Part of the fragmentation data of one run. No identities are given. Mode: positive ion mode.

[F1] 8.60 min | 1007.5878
172.115 5
200.943 6
226.956 7
369.362 5
394.882 5
668.882 6
722.562 6
939.442 18
939.595 100
940.350 8
940.445 12
940.595 61
941.524 7
941.615 14

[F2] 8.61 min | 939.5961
134.997 1
219.174 1
226.951 1
301.184 1
305.979 1
306.946 1
519.216 1
528.280 1
637.420 1
639.398 1
661.415 2
662.429 1
722.522 1
937.297 1
937.371 1
937.477 1
937.573 5
939.598 100

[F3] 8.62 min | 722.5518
116.063 1
184.072 12
184.889 1
185.078 2
216.935 1
241.205 1
294.950 1
301.152 1
310.920 1
312.835 2
317.189 2
332.267 1
346.767 1
441.283 2
442.306 1
465.250 1
538.486 1
539.532 2
540.525 2
542.511 2
685.439 2
722.553 100

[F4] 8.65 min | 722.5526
184.074 24
185.075 4
200.934 4
222.898 3
244.960 3
252.870 4
282.284 4
301.142 5
320.871 4
429.313 3
441.295 4
457.323 3
722.553 100

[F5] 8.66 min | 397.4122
109.107 2
130.160 3
135.002 2
158.192 7
184.887 5
186.220 100
187.224 13
214.250 7
215.257 4
229.229 6
242.269 3
395.213 2
397.412 87

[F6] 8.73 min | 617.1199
152.067 3
193.035 2
216.918 3
223.035 3
223.057 2
226.044 2
226.958 3
228.973 2
267.009 3
286.805 4
299.051 2
300.063 3
335.164 2
354.297 2
355.080 4
425.765 3
539.991 3
617.119 100

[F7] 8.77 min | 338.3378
98.071 4
100.077 6
109.099 9
110.094 4
111.085 4
116.108 5
123.116 6
124.108 4
135.004 7
184.892 5
224.227 5
239.247 5
242.244 4
260.068 6
268.294 25
279.073 38
280.063 6
280.282 4
297.084 36
298.054 5
310.350 8
311.353 7
318.315 5
320.319 21
321.349 6
322.297 4
324.192 4
338.338 100

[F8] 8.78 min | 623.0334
125.991 6
226.954 8
287.946 11
289.938 6
289.967 5
290.923 6
331.950 12
333.957 8
351.960 7
353.957 4
371.973 5
373.964 7
391.975 6
393.968 17
394.971 6
413.975 14
414.949 5
415.977 11
455.954 7
455.989 20
457.978 7
475.994 21
477.986 33
478.971 6
540.006 100
541.006 17
558.012 22
623.030 95

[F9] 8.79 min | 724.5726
132.993 6
158.969 12
184.074 7
200.954 16
205.984 7
216.926 16
218.922 11
226.949 21
253.246 6
284.813 7
302.132 6
352.902 6
664.459 6
685.428 11
689.459 6
721.468 10
722.560 16
724.568 100

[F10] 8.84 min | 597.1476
109.107 4
128.961 5
158.965 15
176.056 4
184.893 5
200.951 15
216.921 5
226.929 8
283.251 5
299.055 5
310.310 4
318.213 5
327.056 4
357.069 7
422.327 4
538.223 4
538.295 6
595.298 5
597.146 100

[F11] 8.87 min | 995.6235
162.004 5
200.948 6
216.919 7
226.948 26
270.970 6
277.113 5
294.929 7
369.096 6
409.131 5
420.877 5
460.900 5
461.268 6
472.781 5
495.294 5
554.408 5
659.504 6
789.848 6
993.553 5
993.601 7
995.627 100

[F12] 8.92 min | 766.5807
158.963 10
159.120 6
184.070 20
184.886 6
190.912 10
200.958 10
223.095 6
226.952 23
228.068 6
298.169 6
354.984 6
362.927 5
439.149 7
442.264 5
491.208 5
540.919 6
604.536 5
623.479 7
664.223 6
764.263 6
766.583 100

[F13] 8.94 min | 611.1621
134.998 3
167.051 2
175.949 1
184.866 1
184.888 2
200.925 2
200.952 12
216.924 2
226.203 1
302.082 2
313.165 2
497.321 1
544.263 3
609.410 1
609.498 1
611.156 100

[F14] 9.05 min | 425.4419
158.188 2
161.987 1
184.888 7
186.220 62
187.226 8
214.185 1
214.252 51
215.254 5
229.211 2
229.234 1
242.272 2
242.845 2
258.266 3
425.444 100

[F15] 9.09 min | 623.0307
158.960 16
184.882 9
200.948 20
216.923 18
226.954 28
287.940 11
290.926 13
311.289 17
311.940 16
331.960 18
340.358 10
351.959 17
353.947 11
373.965 11
393.975 23
413.973 26
415.972 17
455.992 20
457.974 10
475.992 18
477.984 41
478.994 13
540.006 100
541.009 24
557.941 12
558.018 51
621.443 21
623.033 99

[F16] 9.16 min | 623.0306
269.924 13
287.953 6
289.944 15
290.919 7
331.951 13
332.926 9
333.942 6
351.940 6
351.965 9
371.974 10
373.965 9
393.935 7
393.966 21
413.974 32
415.958 18
416.939 9
455.986 30
475.987 33
477.916 7
477.991 45
478.984 10
539.899 8
540.001 79
541.008 17
558.016 51
559.022 11
620.447 9
623.034 100

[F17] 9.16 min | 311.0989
176.071 6
188.036 5
210.083 8
239.060 7
240.061 5
259.063 8
260.049 5
264.013 8
264.040 10
278.962 7
279.006 8
279.072 100
280.077 13

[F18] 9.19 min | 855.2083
184.059 6
226.949 11
299.091 7
300.066 8
381.783 6
402.978 6
447.255 6
855.214 100

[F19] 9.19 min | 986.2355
164.917 9
167.051 4
181.082 4
222.089 4
226.922 4
227.047 5
239.087 11
281.065 4
299.059 7
301.059 6
355.064 6
360.988 4
363.016 4
418.805 4
647.258 4
954.497 4
983.880 4
986.228 100

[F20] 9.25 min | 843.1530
158.964 13
184.053 6
226.941 12
280.830 6
377.072 6
426.852 6
491.056 6
675.457 6
825.167 6
841.163 100
843.154 71

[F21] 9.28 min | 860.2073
216.926 2
226.942 3
855.201 3
856.205 45
857.208 100
857.631 6
858.207 69
860.211 24

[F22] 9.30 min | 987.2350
151.046 5
167.050 8
216.911 7
223.068 4
225.044 5
239.092 8
240.093 7
285.017 4
299.057 7
299.086 5
300.052 6
326.211 4
329.231 5
355.070 6
357.067 18
378.982 4
415.040 7
424.914 4
431.079 4
650.748 4
777.508 4
985.239 100
987.237 89

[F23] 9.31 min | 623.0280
158.965 11
204.969 11
216.910 12
226.933 15
226.948 20
252.942 10
292.927 10
311.949 10
331.957 16
349.957 13
351.950 16
354.943 11
391.984 10
393.971 33
413.974 36
415.970 28
455.992 30
457.981 23
475.982 21
477.990 34
493.973 11
539.942 29
540.003 100
541.003 23
557.961 13
558.013 52
559.010 13
623.028 95

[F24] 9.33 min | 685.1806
138.908 3
216.926 6
226.930 9
243.951 3
245.079 5
257.213 3
280.829 3
325.206 4
356.087 4
373.060 3
379.919 4
554.430 3
560.492 9
561.506 3
570.405 3
625.725 3
683.401 3
683.477 4
685.184 100

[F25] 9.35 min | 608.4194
135.005 4
158.966 3
200.922 3
200.950 14
216.925 3
226.939 3
270.955 2
270.978 2
320.848 2
457.253 3
569.383 10
570.370 3
605.471 2
606.375 2
606.437 2
608.420 100

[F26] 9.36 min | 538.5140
123.049 2
132.982 2
167.060 2
252.271 11
253.270 4
256.252 3
264.169 2
264.266 100
265.225 5
265.268 25
282.278 16
283.289 4
284.265 2
323.124 2
431.860 2
536.597 5

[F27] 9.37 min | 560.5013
158.962 5
193.090 4
196.094 5
218.915 9
226.951 4
250.970 3
251.086 3
309.878 4
557.400 3
557.469 4
558.410 5
558.512 4
560.495 100

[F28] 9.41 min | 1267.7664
132.096 4
206.114 3
238.110 3
1198.685 3
1198.748 4
1199.614 9
1199.784 100
1200.781 74
1201.607 3
1201.780 37
1202.758 4
1267.775 4

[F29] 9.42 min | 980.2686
149.045 12
167.047 28
222.089 10
225.042 40
227.027 9
239.096 87
240.101 25
281.049 16
285.013 10
295.100 8
299.058 100
300.056 33
301.049 18
355.067 69
356.068 17
359.029 61
360.025 24
361.025 17
373.077 21
415.032 22
416.030 18
429.086 40
430.063 16
430.086 15
431.088 25
503.115 12
504.102 15
505.106 11

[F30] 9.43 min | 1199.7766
564.234 1
731.326 1
1196.237 1
1196.783 1
1197.720 2
1197.795 4
1199.777 100

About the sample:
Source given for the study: animalia
Acquired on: maXis
Preparation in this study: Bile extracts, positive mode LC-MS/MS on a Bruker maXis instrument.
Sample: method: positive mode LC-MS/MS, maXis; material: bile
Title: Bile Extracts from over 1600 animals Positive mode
